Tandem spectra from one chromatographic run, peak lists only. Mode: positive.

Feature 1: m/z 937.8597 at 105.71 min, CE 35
#mass/charge Relative
373.2759 39
388.4074 38
415.4836 33
417.0668 98
418.5074 32
431.2104 62
433.3777 48
435.0631 70
436.2170 52
449.7645 35
669.3979 48
685.6213 56
838.5407 54
892.4882 41
895.3897 55
896.5933 100
915.2125 33
916.3573 33
920.6190 83
926.7526 75
929.8340 49
932.0815 69

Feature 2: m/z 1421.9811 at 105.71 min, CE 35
#mass/charge Relative
765.9889 3
846.1852 3
866.0358 11
878.2402 8
958.0170 3
966.1226 4
978.1344 33
979.2502 5
1078.0526 31
1079.1151 4
1090.0527 63
1091.2695 5
1178.0725 22
1190.0884 100
1191.1311 7
1290.0966 90
1291.3765 6

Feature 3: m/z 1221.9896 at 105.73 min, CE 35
#mass/charge Relative
766.0939 5
778.0990 8
866.0580 5
878.1913 21
879.3317 3
890.1226 16
957.7920 4
978.0728 28
979.1599 5
990.0900 45
991.1514 3
1070.1046 5
1090.0979 100
1091.0808 9

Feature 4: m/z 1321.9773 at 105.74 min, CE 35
#mass/charge Relative
766.1040 6
778.0765 3
866.1405 5
878.1019 18
879.1874 4
978.0920 30
979.1925 6
990.1075 28
1078.0692 23
1079.1553 4
1090.1001 66
1091.2180 6
1190.1052 100
1191.1858 9

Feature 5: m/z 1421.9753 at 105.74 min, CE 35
#mass/charge Relative
766.2039 6
866.1019 9
878.1741 6
966.0304 4
978.0454 39
978.9840 4
1078.0679 30
1079.0441 6
1090.0955 56
1091.0508 3
1170.0593 6
1178.1038 19
1190.0681 95
1191.0164 6
1269.8928 4
1290.0420 100
1291.0769 6

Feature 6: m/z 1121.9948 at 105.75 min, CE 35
#mass/charge Relative
757.9479 5
767.1057 4
778.1559 15
790.0281 7
870.2067 3
878.0833 24
879.0103 18
890.1176 29
891.2653 5
969.9760 4
990.0759 100
991.1393 18

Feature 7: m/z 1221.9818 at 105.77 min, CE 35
#mass/charge Relative
666.1578 4
778.1164 9
878.1313 18
879.1720 7
890.1719 14
978.1633 26
979.2249 6
990.1278 47
991.0773 5
1070.1338 4
1090.1073 100
1091.1783 9

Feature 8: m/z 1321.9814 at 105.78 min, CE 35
#mass/charge Relative
666.1222 4
766.0751 7
778.0267 4
866.0746 6
878.1147 14
957.9576 4
966.0104 4
978.1289 26
990.0579 25
1078.1415 25
1079.1027 4
1090.0906 76
1091.1963 5
1170.1262 4
1190.1377 100
1191.1027 5

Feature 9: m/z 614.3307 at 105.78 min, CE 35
#mass/charge Relative
539.8091 13
552.6901 8
553.9539 10
554.7045 11
571.7017 29
572.5168 15
573.6550 9
578.1622 12
583.2910 9
591.7357 15
593.4263 17
594.5306 15
595.8713 100
596.7263 34
597.4408 8
598.7651 23
599.9139 7
601.5175 26
602.9911 17
605.0862 39
605.7885 28
607.3177 8

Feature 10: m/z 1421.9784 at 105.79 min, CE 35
#mass/charge Relative
766.2082 4
866.1687 9
878.2034 6
966.0912 6
978.0658 32
979.1407 4
1070.1052 4
1078.0862 24
1090.0555 54
1091.1050 4
1178.0692 15
1179.0620 4
1190.0725 91
1290.0834 100
1291.1782 8

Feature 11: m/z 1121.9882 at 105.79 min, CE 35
#mass/charge Relative
666.1515 4
766.2225 4
778.1854 19
790.2291 5
878.1658 19
879.2032 13
890.0939 23
891.2555 5
970.1786 6
990.1086 100
991.1466 15

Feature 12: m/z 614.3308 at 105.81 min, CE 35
#mass/charge Relative
509.7538 14
567.7559 30
569.8121 25
570.8510 15
571.7228 14
572.9858 24
574.0682 18
575.7370 13
579.1326 8
582.2383 16
587.0313 30
590.2522 11
594.1188 27
595.0753 15
595.7501 100
596.7095 70
598.7737 36
599.9366 14
604.9108 20
605.9120 10
607.7250 33
611.9478 10

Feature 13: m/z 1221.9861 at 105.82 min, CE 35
#mass/charge Relative
765.9050 3
778.0555 9
866.0522 4
878.0526 21
879.0886 5
890.1846 10
978.1281 20
979.1849 5
990.1339 47
991.1263 4
1090.0532 100
1091.1705 9

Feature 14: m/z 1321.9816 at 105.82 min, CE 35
#mass/charge Relative
766.0330 8
866.1277 8
878.1378 17
966.0098 3
978.1027 25
979.0730 4
990.0930 30
1078.0229 17
1079.0365 5
1090.0911 61
1091.1382 3
1169.9424 4
1190.0898 100
1191.0515 6

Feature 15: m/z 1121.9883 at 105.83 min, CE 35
#mass/charge Relative
666.0388 4
766.1870 3
767.1211 4
778.1021 12
779.2324 5
790.1243 3
858.2933 5
878.0784 29
879.1622 9
890.1379 28
990.1266 100
991.1321 12

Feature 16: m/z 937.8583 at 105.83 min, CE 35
#mass/charge Relative
346.3147 14
387.0782 43
417.2954 34
418.2361 20
450.3774 17
670.0506 20
691.6011 23
769.3536 15
812.9359 15
842.9646 25
852.4980 35
882.4258 22
894.8830 33
895.6292 21
897.5316 54
904.4343 35
906.1790 100
916.4423 36
921.4748 37
922.5719 52
924.3297 65
925.5699 21

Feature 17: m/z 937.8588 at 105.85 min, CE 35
#mass/charge Relative
417.1237 24
418.2951 50
431.0168 13
435.2312 30
449.1831 16
819.6594 47
836.6481 22
852.7611 86
853.3840 38
859.9742 14
865.7122 48
880.7295 67
883.8782 20
895.5660 68
896.4920 66
898.4995 17
903.7056 67
912.4580 13
921.5347 65
924.9805 100
925.7294 28
930.6180 31

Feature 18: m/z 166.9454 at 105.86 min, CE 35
#mass/charge Relative
148.8942 100
150.9015 20

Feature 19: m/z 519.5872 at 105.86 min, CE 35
#mass/charge Relative
386.4589 9
433.0396 10
433.8068 12
445.8563 27
446.6672 16
457.8861 9
460.9012 16
462.8799 17
474.7349 14
475.8525 64
476.7591 23
477.7440 37
478.6714 20
492.8909 10
501.2032 100
502.1001 31
503.2550 8
503.9262 17
504.8009 17
509.4398 28
510.3934 15
511.0364 31

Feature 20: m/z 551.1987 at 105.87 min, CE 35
#mass/charge Relative
342.1757 5
355.0703 8
441.2654 5
459.3135 5
461.9953 5
492.6723 12
504.8311 7
506.7676 23
507.8399 19
508.8275 8
509.7331 28
515.2514 15
518.5174 6
521.0219 7
521.7226 7
522.9141 4
533.0655 100
534.0424 5
535.9415 20
536.5638 10
537.3071 5
541.7691 6

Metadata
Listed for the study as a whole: Petroselinum crispum, blank sample
Mass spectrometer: LTQ-FT (Thermo Fisher Scientific)
Sample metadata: organism: Petroselinum crispum; tissue: shoot; cultivar: Paramount; treatment: cultivation shelf grown
Data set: LC-MS analysis of parsley
